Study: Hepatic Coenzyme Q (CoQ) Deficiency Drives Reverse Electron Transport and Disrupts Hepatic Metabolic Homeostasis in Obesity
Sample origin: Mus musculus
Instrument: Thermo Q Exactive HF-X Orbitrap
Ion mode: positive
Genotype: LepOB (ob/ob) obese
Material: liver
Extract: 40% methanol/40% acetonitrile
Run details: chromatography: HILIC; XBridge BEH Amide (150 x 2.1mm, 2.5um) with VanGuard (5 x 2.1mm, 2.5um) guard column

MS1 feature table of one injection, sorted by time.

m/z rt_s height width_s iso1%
633.009 561 7.8e4 8 -
426.992 561 7.1e4 8 -
288.087 561 7.0e4 215 -
605.009 561 5.0e4 7 -
307.033 561 3.7e4 7 -
626.991 561 3.6e4 7 -
297.022 561 3.5e4 10 -
654.991 561 3.1e4 6 -
282.048 561 2.8e4 14 -
274.972 561 2.7e4 7 -
292.982 561 2.4e4 6 -
213.098 561 1.7e4 26 -
648.972 561 1.6e4 6 -
447.068 562 1.4e5 6 -
263.038 562 1.1e5 10 -
324.059 562 8.2e4 6 -
386.124 562 6.3e4 89 -
112.051 562 2.7e4 6 -
487.166 562 1.8e4 7 -
261.076 563 4.3e4 96 -
284.053 563 4.0e4 6 -
527.159 565 1.1e5 11 20
522.203 565 4.8e4 12 -
156.042 565 3.2e4 6 -
325.113 565 1.6e4 10 -
316.082 566 1.5e4 31 -
316.188 567 2.0e4 43 -
186.912 569 5.5e4 25 -
218.934 569 2.6e4 28 -
284.889 569 2.3e4 13 -
198.906 569 1.8e4 22 -
300.892 569 1.8e4 8 -
217.950 569 1.6e4 20 -
176.924 569 1.6e4 22 -
262.907 570 4.6e4 13 -
177.958 570 4.4e4 25 -
218.984 570 4.2e4 22 -
220.926 570 4.0e4 23 -
226.904 570 2.5e4 22 -
237.979 570 1.9e4 29 -
124.938 570 1.6e4 20 -
109.029 572 6.0e4 6 -
243.027 572 5.5e4 10 -
283.019 572 4.6e4 10 -
240.916 572 3.2e4 25 -
242.907 572 2.5e4 25 -
305.001 572 1.9e4 21 -
195.968 572 1.8e4 22 -
322.070 574 1.0e5 10 -
361.079 574 2.4e4 9 -
339.097 574 1.9e4 7 -
324.059 576 1.5e5 7 11
164.008 576 1.5e5 9 -
185.991 576 8.0e4 9 -
207.972 576 5.1e4 7 -
346.041 576 3.8e4 7 -
120.966 576 3.2e4 9 -
305.949 576 2.1e4 9 -
221.000 576 2.0e4 7 -
156.980 576 1.6e4 33 -
112.051 577 8.1e4 9 -
413.266 579 5.4e4 47 -
194.058 579 2.6e4 9 -
261.110 579 2.0e4 47 -
157.084 579 1.9e4 37 -
129.052 582 4.0e4 37 -
136.074 582 3.9e4 43 -
335.064 582 1.6e4 7 -
152.057 584 6.5e4 9 -
386.047 584 6.3e4 9 -
408.029 584 2.6e4 6 -
237.016 585 1.3e5 7 -
273.037 585 1.1e5 7 -
313.029 585 9.5e4 7 -
335.011 585 4.2e4 6 -
140.997 585 2.9e4 24 -
251.070 585 2.7e4 12 -
243.027 586 8.2e4 9 -
261.037 586 5.8e4 10 -
139.039 586 2.6e4 9 -
179.995 586 1.7e4 41 -
457.169 588 1.3e5 10 19
479.151 588 3.2e4 7 -
269.115 588 2.3e4 6 -
214.048 590 4.7e4 9 -
501.199 590 4.5e4 36 -
271.040 590 3.8e4 7 -
240.998 590 2.8e4 9 -
359.025 590 2.7e4 16 -
282.048 590 2.6e4 16 -
254.975 590 2.6e4 16 -
197.989 590 1.9e4 13 -
316.082 590 1.5e4 49 -
340.081 591 9.3e4 10 -
263.038 591 8.2e4 17 -
519.091 591 6.4e4 13 -
189.010 591 4.3e4 54 -
258.110 591 2.8e4 11 -
362.086 591 2.2e4 6 -
183.149 591 1.6e4 9 -
